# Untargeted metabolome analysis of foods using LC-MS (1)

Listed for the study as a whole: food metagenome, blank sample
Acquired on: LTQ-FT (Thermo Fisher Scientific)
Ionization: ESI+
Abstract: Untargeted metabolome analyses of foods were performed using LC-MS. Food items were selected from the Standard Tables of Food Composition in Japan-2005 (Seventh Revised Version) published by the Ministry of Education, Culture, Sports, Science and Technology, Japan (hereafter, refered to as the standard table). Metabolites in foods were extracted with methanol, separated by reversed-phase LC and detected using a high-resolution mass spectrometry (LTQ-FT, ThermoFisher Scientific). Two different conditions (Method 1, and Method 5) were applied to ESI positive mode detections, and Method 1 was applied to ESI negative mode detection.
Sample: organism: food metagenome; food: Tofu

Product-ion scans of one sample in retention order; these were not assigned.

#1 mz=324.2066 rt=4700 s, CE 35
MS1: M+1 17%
212.140 Th / 3, 268.155 Th / 100

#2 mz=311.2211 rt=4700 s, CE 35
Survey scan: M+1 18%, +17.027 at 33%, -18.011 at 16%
211.135 Th / 3, 213.033 Th / 2, 225.173 Th / 5, 238.947 Th / 3, 253.142 Th / 5, 269.311 Th / 3, 275.206 Th / 18, 293.217 Th / 100

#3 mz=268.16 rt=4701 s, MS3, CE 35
212.043 Th / 100, 252.206 Th / 7

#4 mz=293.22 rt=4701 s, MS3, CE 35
136.931 Th / 6, 145.163 Th / 3, 151.104 Th / 4, 152.902 Th / 3, 161.017 Th / 4, 165.005 Th / 8, 168.859 Th / 3, 179.267 Th / 4, 183.179 Th / 4, 185.102 Th / 4, 193.239 Th / 7, 197.056 Th / 8, 199.128 Th / 3, 211.122 Th / 4, 215.219 Th / 7, 229.320 Th / 7, 235.013 Th / 16, 249.263 Th / 9, 251.295 Th / 11, 257.247 Th / 3, 265.454 Th / 5, 275.231 Th / 100

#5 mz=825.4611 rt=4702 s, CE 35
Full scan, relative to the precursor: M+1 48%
329.317 Th / 3, 365.309 Th / 4, 423.367 Th / 78, 468.917 Th / 10, 469.547 Th / 9, 581.354 Th / 100, 581.958 Th / 2, 599.394 Th / 10, 627.329 Th / 13, 645.153 Th / 16, 663.323 Th / 6, 672.245 Th / 3, 730.961 Th / 4, 771.277 Th / 5, 788.558 Th / 3, 789.614 Th / 4, 806.648 Th / 6, 807.466 Th / 3

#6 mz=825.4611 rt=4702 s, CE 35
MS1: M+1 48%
283.149 Th / 4, 365.016 Th / 5, 417.872 Th / 5, 423.395 Th / 57, 424.405 Th / 34, 451.258 Th / 5, 468.308 Th / 5, 469.339 Th / 18, 470.196 Th / 17, 486.402 Th / 6, 563.599 Th / 5, 581.326 Th / 90, 582.370 Th / 100, 598.894 Th / 9, 599.692 Th / 11, 600.496 Th / 15, 627.595 Th / 12, 628.483 Th / 16, 644.995 Th / 9, 783.085 Th / 3, 808.568 Th / 29, 809.196 Th / 4

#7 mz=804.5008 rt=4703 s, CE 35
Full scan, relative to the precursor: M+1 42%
505.238 Th / 3, 627.373 Th / 14, 628.462 Th / 48, 646.092 Th / 28, 668.509 Th / 66, 686.250 Th / 6, 750.554 Th / 20, 768.393 Th / 75, 786.350 Th / 100, 787.217 Th / 3

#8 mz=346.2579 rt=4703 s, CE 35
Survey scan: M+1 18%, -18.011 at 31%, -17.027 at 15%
136.849 Th / 15, 171.001 Th / 35, 177.167 Th / 17, 185.181 Th / 15, 195.095 Th / 15, 217.049 Th / 17, 223.100 Th / 17, 225.094 Th / 15, 227.244 Th / 29, 235.291 Th / 19, 252.970 Th / 20, 258.906 Th / 15, 261.186 Th / 14, 275.270 Th / 58, 293.240 Th / 100, 295.358 Th / 20, 309.980 Th / 38, 310.980 Th / 82, 315.112 Th / 39, 327.094 Th / 39, 329.275 Th / 20, 337.308 Th / 23

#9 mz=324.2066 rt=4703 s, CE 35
212.097 Th / 2, 268.160 Th / 100

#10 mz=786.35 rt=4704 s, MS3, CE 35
295.382 Th / 3, 351.148 Th / 4, 519.189 Th / 2, 545.536 Th / 2, 602.794 Th / 5, 627.555 Th / 16, 628.247 Th / 9, 628.868 Th / 2, 645.583 Th / 61, 668.560 Th / 8, 725.349 Th / 3, 750.532 Th / 9, 768.435 Th / 100, 769.101 Th / 3

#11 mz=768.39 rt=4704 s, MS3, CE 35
456.292 Th / 2, 491.861 Th / 4, 505.451 Th / 8, 519.169 Th / 3, 627.545 Th / 100, 750.739 Th / 31

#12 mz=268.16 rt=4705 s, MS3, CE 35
212.051 Th / 100, 252.180 Th / 5

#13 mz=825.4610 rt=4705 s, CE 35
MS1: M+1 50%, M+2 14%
339.065 Th / 4, 365.326 Th / 2, 405.372 Th / 15, 406.424 Th / 3, 423.370 Th / 90, 424.473 Th / 23, 451.326 Th / 12, 468.921 Th / 24, 470.438 Th / 5, 581.367 Th / 100, 582.476 Th / 28, 599.233 Th / 22, 600.489 Th / 4, 627.149 Th / 10, 644.300 Th / 3, 645.026 Th / 20, 646.025 Th / 3, 663.075 Th / 5, 808.495 Th / 4

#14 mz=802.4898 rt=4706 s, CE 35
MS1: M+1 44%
277.349 Th / 3, 505.451 Th / 2, 545.132 Th / 3, 627.470 Th / 12, 628.554 Th / 44, 645.436 Th / 11, 646.308 Th / 18, 668.543 Th / 58, 686.224 Th / 3, 750.423 Th / 17, 768.328 Th / 100, 785.807 Th / 6, 786.452 Th / 88, 787.312 Th / 2

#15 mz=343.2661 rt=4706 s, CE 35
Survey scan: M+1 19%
307.123 Th / 3, 325.240 Th / 100

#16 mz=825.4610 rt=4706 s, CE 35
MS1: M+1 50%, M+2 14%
367.243 Th / 36, 406.457 Th / 25, 408.422 Th / 14, 423.237 Th / 52, 424.173 Th / 94, 469.561 Th / 30, 470.284 Th / 41, 487.689 Th / 25, 581.768 Th / 35, 582.397 Th / 92, 583.477 Th / 100, 600.359 Th / 23, 601.401 Th / 18, 628.432 Th / 38, 629.356 Th / 17, 646.256 Th / 25, 650.536 Th / 14, 665.087 Th / 16, 781.125 Th / 14, 784.310 Th / 16, 790.580 Th / 21, 809.568 Th / 27

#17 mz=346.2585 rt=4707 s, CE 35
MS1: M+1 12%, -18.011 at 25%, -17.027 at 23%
185.168 Th / 14, 191.206 Th / 25, 197.192 Th / 6, 211.122 Th / 10, 233.212 Th / 8, 235.053 Th / 5, 243.238 Th / 10, 246.182 Th / 12, 251.127 Th / 11, 253.047 Th / 9, 265.243 Th / 5, 269.314 Th / 6, 272.154 Th / 8, 275.293 Th / 36, 283.806 Th / 5, 297.232 Th / 22, 310.346 Th / 21, 311.105 Th / 29, 315.146 Th / 20, 328.198 Th / 100, 329.210 Th / 29, 337.243 Th / 7

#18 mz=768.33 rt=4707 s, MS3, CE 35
474.387 Th / 23, 505.478 Th / 10, 627.555 Th / 73, 670.805 Th / 8, 750.559 Th / 100

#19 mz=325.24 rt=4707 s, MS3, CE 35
95.011 Th / 3, 109.000 Th / 3, 123.013 Th / 4, 135.177 Th / 3, 136.858 Th / 3, 145.087 Th / 4, 149.057 Th / 4, 151.026 Th / 5, 155.033 Th / 4, 169.102 Th / 4, 171.123 Th / 5, 173.128 Th / 4, 185.131 Th / 6, 187.125 Th / 3, 197.198 Th / 4, 211.156 Th / 6, 225.158 Th / 18, 229.117 Th / 4, 247.219 Th / 32, 279.188 Th / 5, 289.274 Th / 8, 307.354 Th / 100

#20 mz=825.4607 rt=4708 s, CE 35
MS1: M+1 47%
270.322 Th / 8, 285.271 Th / 7, 377.350 Th / 9, 405.371 Th / 6, 407.240 Th / 8, 423.394 Th / 63, 424.463 Th / 25, 425.467 Th / 17, 470.287 Th / 13, 471.312 Th / 28, 496.431 Th / 8, 581.350 Th / 30, 582.404 Th / 67, 583.390 Th / 100, 599.885 Th / 8, 601.307 Th / 8, 629.384 Th / 16, 645.349 Th / 8, 646.181 Th / 11, 647.256 Th / 17, 808.618 Th / 10, 809.874 Th / 21

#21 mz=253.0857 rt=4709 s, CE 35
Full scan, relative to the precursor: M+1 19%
104.997 Th / 2, 107.003 Th / 3, 108.970 Th / 3, 129.044 Th / 7, 133.093 Th / 3, 140.972 Th / 2, 150.955 Th / 64, 165.026 Th / 4, 166.990 Th / 4, 174.890 Th / 5, 185.106 Th / 6, 195.166 Th / 3, 197.005 Th / 7, 211.083 Th / 7, 225.114 Th / 15, 235.138 Th / 100, 238.179 Th / 12, 239.231 Th / 5

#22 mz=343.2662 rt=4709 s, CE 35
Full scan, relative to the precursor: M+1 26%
307.256 Th / 4, 325.251 Th / 100

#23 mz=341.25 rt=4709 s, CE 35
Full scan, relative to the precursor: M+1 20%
120.999 Th / 3, 247.173 Th / 5, 295.271 Th / 2, 305.218 Th / 4, 323.270 Th / 100

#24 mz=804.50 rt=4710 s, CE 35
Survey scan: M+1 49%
505.364 Th / 8, 545.420 Th / 6, 603.295 Th / 2, 613.653 Th / 3, 627.675 Th / 22, 628.518 Th / 37, 630.825 Th / 3, 645.554 Th / 13, 646.420 Th / 11, 663.600 Th / 2, 668.437 Th / 79, 670.310 Th / 3, 685.827 Th / 2, 686.503 Th / 5, 725.398 Th / 3, 750.700 Th / 20, 763.232 Th / 3, 767.587 Th / 9, 768.406 Th / 100, 785.891 Th / 16, 786.496 Th / 91, 787.344 Th / 5

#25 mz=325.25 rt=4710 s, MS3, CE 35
95.161 Th / 3, 108.955 Th / 4, 110.950 Th / 4, 123.059 Th / 4, 128.936 Th / 3, 137.079 Th / 4, 150.987 Th / 5, 154.889 Th / 4, 157.079 Th / 3, 158.924 Th / 4, 169.044 Th / 12, 171.179 Th / 4, 183.172 Th / 10, 185.054 Th / 7, 191.166 Th / 3, 197.098 Th / 4, 211.155 Th / 6, 225.114 Th / 9, 247.206 Th / 33, 283.363 Th / 3, 289.241 Th / 7, 307.345 Th / 100

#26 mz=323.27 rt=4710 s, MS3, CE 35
116.824 Th / 9, 121.049 Th / 8, 130.815 Th / 14, 140.989 Th / 8, 148.951 Th / 8, 156.811 Th / 9, 158.963 Th / 9, 163.085 Th / 14, 165.290 Th / 9, 168.963 Th / 12, 183.183 Th / 31, 195.030 Th / 13, 209.080 Th / 9, 225.246 Th / 15, 245.214 Th / 36, 247.330 Th / 63, 249.329 Th / 14, 267.181 Th / 16, 281.425 Th / 8, 287.430 Th / 19, 295.184 Th / 22, 305.339 Th / 100

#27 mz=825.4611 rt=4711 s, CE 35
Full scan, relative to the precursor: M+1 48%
285.930 Th / 6, 365.097 Th / 6, 405.473 Th / 13, 423.431 Th / 36, 424.444 Th / 55, 425.424 Th / 20, 470.389 Th / 15, 471.359 Th / 8, 508.235 Th / 5, 564.467 Th / 8, 580.964 Th / 25, 581.569 Th / 13, 582.329 Th / 100, 583.503 Th / 78, 599.811 Th / 13, 601.418 Th / 8, 628.304 Th / 11, 629.383 Th / 12, 645.869 Th / 36, 646.972 Th / 15, 665.559 Th / 9, 784.647 Th / 20

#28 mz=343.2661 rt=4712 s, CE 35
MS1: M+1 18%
307.242 Th / 4, 325.235 Th / 100

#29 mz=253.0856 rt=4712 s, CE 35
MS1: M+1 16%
82.939 Th / 4, 122.876 Th / 6, 128.844 Th / 3, 135.161 Th / 5, 141.121 Th / 4, 149.108 Th / 2, 151.111 Th / 79, 151.974 Th / 6, 152.812 Th / 3, 170.019 Th / 3, 171.059 Th / 4, 179.010 Th / 9, 183.077 Th / 4, 185.195 Th / 5, 197.149 Th / 4, 210.083 Th / 9, 211.064 Th / 14, 220.912 Th / 2, 225.132 Th / 22, 235.144 Th / 100, 238.137 Th / 23, 251.024 Th / 4

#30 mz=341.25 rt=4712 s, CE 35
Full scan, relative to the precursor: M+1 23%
247.272 Th / 4, 323.363 Th / 100

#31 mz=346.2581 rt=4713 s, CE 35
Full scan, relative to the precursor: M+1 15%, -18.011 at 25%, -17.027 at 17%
149.197 Th / 8, 151.159 Th / 10, 181.149 Th / 6, 190.937 Th / 14, 197.118 Th / 12, 199.129 Th / 17, 215.259 Th / 10, 235.094 Th / 7, 244.922 Th / 6, 253.216 Th / 11, 262.856 Th / 9, 264.919 Th / 27, 275.334 Th / 17, 293.099 Th / 21, 297.215 Th / 14, 304.184 Th / 6, 306.784 Th / 6, 309.974 Th / 22, 311.042 Th / 11, 328.299 Th / 100, 329.183 Th / 29, 337.400 Th / 7

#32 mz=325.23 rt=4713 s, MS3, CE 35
109.030 Th / 3, 128.982 Th / 4, 136.880 Th / 5, 142.933 Th / 6, 150.915 Th / 5, 159.007 Th / 5, 168.996 Th / 7, 171.062 Th / 9, 173.099 Th / 4, 183.136 Th / 7, 185.058 Th / 6, 196.956 Th / 7, 211.055 Th / 12, 225.149 Th / 8, 226.940 Th / 4, 237.160 Th / 3, 243.278 Th / 5, 247.326 Th / 41, 269.032 Th / 6, 279.366 Th / 3, 289.218 Th / 7, 307.285 Th / 100

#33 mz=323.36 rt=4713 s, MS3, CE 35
130.939 Th / 5, 135.116 Th / 5, 142.991 Th / 10, 147.136 Th / 9, 157.278 Th / 6, 163.075 Th / 7, 166.972 Th / 8, 168.966 Th / 10, 171.146 Th / 5, 183.153 Th / 18, 197.057 Th / 19, 209.303 Th / 5, 211.120 Th / 5, 223.169 Th / 5, 225.099 Th / 9, 235.121 Th / 5, 245.369 Th / 18, 247.399 Th / 25, 253.190 Th / 5, 287.212 Th / 14, 295.214 Th / 8, 305.248 Th / 100

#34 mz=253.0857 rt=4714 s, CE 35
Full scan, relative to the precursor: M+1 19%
135.073 Th / 2, 139.116 Th / 3, 151.013 Th / 78, 152.057 Th / 6, 153.037 Th / 3, 165.048 Th / 4, 166.985 Th / 5, 171.164 Th / 4, 175.981 Th / 3, 179.012 Th / 4, 183.036 Th / 4, 194.051 Th / 4, 195.156 Th / 2, 197.067 Th / 18, 207.028 Th / 3, 210.968 Th / 5, 217.261 Th / 11, 225.109 Th / 18, 235.056 Th / 100, 238.051 Th / 18

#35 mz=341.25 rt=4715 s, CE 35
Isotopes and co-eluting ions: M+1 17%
247.260 Th / 5, 323.288 Th / 100

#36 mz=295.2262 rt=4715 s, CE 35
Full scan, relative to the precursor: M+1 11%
225.015 Th / 2, 237.275 Th / 2, 241.178 Th / 3, 251.140 Th / 2, 259.124 Th / 9, 277.234 Th / 100

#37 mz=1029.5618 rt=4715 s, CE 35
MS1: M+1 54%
341.041 Th / 88, 513.504 Th / 77, 609.641 Th / 100, 691.132 Th / 77, 775.135 Th / 65, 901.248 Th / 90, 1009.526 Th / 83, 1011.349 Th / 67, 1013.395 Th / 36

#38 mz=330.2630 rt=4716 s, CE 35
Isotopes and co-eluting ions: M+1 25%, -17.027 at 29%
169.103 Th / 10, 172.167 Th / 5, 173.126 Th / 13, 184.966 Th / 19, 210.917 Th / 11, 212.942 Th / 18, 259.098 Th / 4, 277.195 Th / 31, 281.064 Th / 3, 294.056 Th / 5, 295.225 Th / 100, 296.261 Th / 6, 299.004 Th / 24, 312.277 Th / 53, 313.103 Th / 46

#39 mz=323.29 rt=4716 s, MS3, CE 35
109.054 Th / 11, 130.864 Th / 5, 135.018 Th / 19, 141.061 Th / 5, 143.276 Th / 6, 149.142 Th / 16, 167.029 Th / 13, 169.057 Th / 11, 181.134 Th / 15, 183.115 Th / 37, 199.252 Th / 12, 213.223 Th / 8, 241.347 Th / 9, 245.261 Th / 20, 247.251 Th / 45, 253.288 Th / 10, 277.208 Th / 9, 279.407 Th / 5, 287.168 Th / 19, 295.305 Th / 12, 305.155 Th / 100, 305.765 Th / 7

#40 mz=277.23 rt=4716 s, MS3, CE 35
107.092 Th / 13, 110.988 Th / 12, 133.260 Th / 9, 149.072 Th / 23, 150.943 Th / 22, 161.072 Th / 10, 163.154 Th / 19, 164.973 Th / 14, 167.042 Th / 14, 175.091 Th / 26, 177.363 Th / 16, 179.115 Th / 16, 189.031 Th / 9, 193.040 Th / 11, 207.055 Th / 17, 219.235 Th / 13, 221.272 Th / 16, 231.311 Th / 15, 235.037 Th / 27, 241.371 Th / 36, 249.263 Th / 9, 259.266 Th / 100

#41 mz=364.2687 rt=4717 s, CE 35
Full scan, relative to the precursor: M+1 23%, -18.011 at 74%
108.960 Th / 27, 119.128 Th / 7, 137.064 Th / 9, 179.055 Th / 31, 182.971 Th / 10, 185.123 Th / 10, 201.221 Th / 8, 203.104 Th / 7, 205.068 Th / 10, 229.136 Th / 8, 235.219 Th / 9, 237.271 Th / 11, 249.082 Th / 8, 261.128 Th / 7, 263.313 Th / 11, 271.073 Th / 6, 305.129 Th / 6, 323.002 Th / 29, 329.161 Th / 9, 345.183 Th / 7, 346.172 Th / 100, 347.025 Th / 29

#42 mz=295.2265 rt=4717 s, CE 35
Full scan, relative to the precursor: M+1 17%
171.073 Th / 2, 241.135 Th / 3, 259.223 Th / 4, 277.287 Th / 100

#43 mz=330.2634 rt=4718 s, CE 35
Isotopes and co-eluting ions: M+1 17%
146.138 Th / 12, 172.871 Th / 24, 193.088 Th / 6, 195.042 Th / 17, 211.180 Th / 12, 213.015 Th / 20, 225.169 Th / 6, 230.207 Th / 4, 237.198 Th / 4, 244.986 Th / 4, 251.944 Th / 4, 263.073 Th / 4, 271.027 Th / 6, 277.270 Th / 67, 281.249 Th / 11, 285.787 Th / 8, 295.077 Th / 100, 295.792 Th / 7, 299.334 Th / 26, 307.810 Th / 4, 312.130 Th / 44, 313.164 Th / 24

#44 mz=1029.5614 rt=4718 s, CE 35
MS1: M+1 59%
443.782 Th / 13, 792.592 Th / 56, 817.276 Th / 83, 866.644 Th / 28, 867.446 Th / 22, 923.485 Th / 28, 925.039 Th / 100, 951.648 Th / 15, 983.127 Th / 29, 993.474 Th / 41, 1011.707 Th / 26

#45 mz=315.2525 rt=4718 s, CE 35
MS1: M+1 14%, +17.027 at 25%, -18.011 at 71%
182.980 Th / 3, 279.297 Th / 19, 297.164 Th / 100, 298.226 Th / 2

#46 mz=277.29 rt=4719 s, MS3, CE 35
109.119 Th / 7, 121.100 Th / 8, 135.070 Th / 16, 146.982 Th / 16, 148.979 Th / 36, 151.104 Th / 7, 159.115 Th / 12, 161.144 Th / 10, 163.102 Th / 21, 165.085 Th / 27, 170.955 Th / 11, 174.944 Th / 9, 189.273 Th / 9, 199.121 Th / 9, 207.138 Th / 18, 213.285 Th / 8, 217.146 Th / 10, 221.179 Th / 10, 231.149 Th / 21, 241.235 Th / 28, 249.179 Th / 11, 259.200 Th / 100

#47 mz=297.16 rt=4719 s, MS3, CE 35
243.203 Th / 2, 261.256 Th / 4, 279.197 Th / 100

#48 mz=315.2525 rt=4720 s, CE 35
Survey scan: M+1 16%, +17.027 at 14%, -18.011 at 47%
182.997 Th / 3, 279.190 Th / 18, 297.169 Th / 100

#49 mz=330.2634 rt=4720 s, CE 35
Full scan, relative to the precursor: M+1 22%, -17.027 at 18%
109.930 Th / 3, 131.965 Th / 3, 140.982 Th / 4, 148.191 Th / 4, 155.059 Th / 4, 172.850 Th / 24, 195.107 Th / 5, 211.149 Th / 4, 212.999 Th / 14, 238.903 Th / 3, 241.214 Th / 4, 253.974 Th / 5, 267.085 Th / 4, 277.202 Th / 52, 281.155 Th / 6, 295.067 Th / 100, 295.698 Th / 4, 299.060 Th / 14, 301.299 Th / 3, 312.241 Th / 47, 313.193 Th / 37, 321.057 Th / 6

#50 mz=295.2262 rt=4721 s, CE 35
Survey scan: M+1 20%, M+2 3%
171.039 Th / 4, 193.148 Th / 2, 259.162 Th / 5, 277.161 Th / 100

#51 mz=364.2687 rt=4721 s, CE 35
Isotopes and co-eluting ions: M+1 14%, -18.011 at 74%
94.101 Th / 14, 133.047 Th / 10, 150.894 Th / 5, 177.138 Th / 11, 244.134 Th / 4, 252.100 Th / 4, 259.208 Th / 20, 264.299 Th / 13, 292.311 Th / 8, 294.975 Th / 5, 297.129 Th / 5, 304.788 Th / 6, 314.924 Th / 10, 320.155 Th / 7, 323.133 Th / 11, 328.754 Th / 20, 337.310 Th / 5, 346.223 Th / 100, 347.135 Th / 46, 349.083 Th / 5, 354.705 Th / 11, 355.374 Th / 9

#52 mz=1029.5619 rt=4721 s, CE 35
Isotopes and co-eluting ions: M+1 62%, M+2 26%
878.401 Th / 100

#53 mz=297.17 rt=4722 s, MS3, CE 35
243.315 Th / 4, 261.294 Th / 6, 279.219 Th / 100

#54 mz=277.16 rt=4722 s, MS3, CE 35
121.208 Th / 7, 135.044 Th / 8, 149.091 Th / 35, 151.035 Th / 10, 159.298 Th / 6, 163.186 Th / 8, 165.182 Th / 19, 167.165 Th / 6, 177.000 Th / 9, 179.135 Th / 8, 181.155 Th / 6, 185.069 Th / 5, 193.141 Th / 9, 195.295 Th / 6, 198.985 Th / 5, 203.325 Th / 10, 221.186 Th / 13, 231.284 Th / 7, 235.293 Th / 8, 241.275 Th / 34, 249.192 Th / 10, 259.313 Th / 100

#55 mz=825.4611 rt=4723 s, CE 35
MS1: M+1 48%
275.308 Th / 2, 405.290 Th / 7, 423.355 Th / 71, 451.217 Th / 7, 469.009 Th / 28, 538.619 Th / 5, 581.327 Th / 100, 599.282 Th / 10, 627.495 Th / 10, 645.030 Th / 9, 648.393 Th / 3, 749.495 Th / 2, 753.693 Th / 2, 806.724 Th / 6, 807.575 Th / 3

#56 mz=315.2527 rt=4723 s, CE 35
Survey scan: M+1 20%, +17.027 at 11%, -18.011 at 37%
183.082 Th / 4, 185.007 Th / 2, 279.167 Th / 18, 297.157 Th / 100

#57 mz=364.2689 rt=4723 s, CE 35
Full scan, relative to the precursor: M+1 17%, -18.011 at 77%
107.064 Th / 31, 140.965 Th / 23, 147.109 Th / 24, 149.008 Th / 25, 165.170 Th / 30, 169.126 Th / 28, 225.236 Th / 31, 235.026 Th / 53, 237.245 Th / 41, 251.248 Th / 31, 265.115 Th / 39, 266.117 Th / 16, 277.340 Th / 31, 278.263 Th / 16, 284.749 Th / 15, 295.322 Th / 23, 317.187 Th / 15, 332.906 Th / 51, 333.896 Th / 24, 341.381 Th / 28, 345.795 Th / 100, 355.872 Th / 50

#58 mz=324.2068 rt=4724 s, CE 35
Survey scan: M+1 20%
212.044 Th / 3, 268.124 Th / 100

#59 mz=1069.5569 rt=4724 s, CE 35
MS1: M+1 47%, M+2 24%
416.222 Th / 57, 505.602 Th / 66, 570.531 Th / 31, 738.538 Th / 75, 755.275 Th / 35, 757.337 Th / 22, 872.920 Th / 100, 880.780 Th / 42, 904.469 Th / 22, 955.320 Th / 71, 1033.043 Th / 42, 1038.406 Th / 45, 1050.618 Th / 36

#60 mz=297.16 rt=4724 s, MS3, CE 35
243.223 Th / 2, 261.181 Th / 6, 279.179 Th / 100

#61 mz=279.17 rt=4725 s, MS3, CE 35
123.192 Th / 12, 132.763 Th / 7, 138.990 Th / 4, 145.079 Th / 6, 147.128 Th / 26, 151.047 Th / 4, 159.013 Th / 6, 161.076 Th / 10, 163.002 Th / 5, 173.209 Th / 5, 179.024 Th / 24, 191.320 Th / 16, 194.998 Th / 6, 200.949 Th / 5, 204.918 Th / 9, 208.887 Th / 4, 217.176 Th / 6, 219.384 Th / 14, 233.412 Th / 12, 243.364 Th / 45, 251.106 Th / 6, 261.338 Th / 100

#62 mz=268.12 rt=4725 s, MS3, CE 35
166.036 Th / 2, 212.137 Th / 100, 252.199 Th / 9

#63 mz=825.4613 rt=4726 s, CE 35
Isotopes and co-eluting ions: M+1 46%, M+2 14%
259.177 Th / 6, 269.177 Th / 5, 405.257 Th / 10, 423.485 Th / 88, 468.514 Th / 6, 469.363 Th / 5, 545.324 Th / 4, 581.293 Th / 100, 581.952 Th / 6, 599.272 Th / 4, 627.076 Th / 11, 637.686 Th / 8, 644.904 Th / 19, 645.721 Th / 10, 662.541 Th / 5, 727.359 Th / 8, 764.607 Th / 3, 789.114 Th / 18, 789.764 Th / 3, 807.210 Th / 5
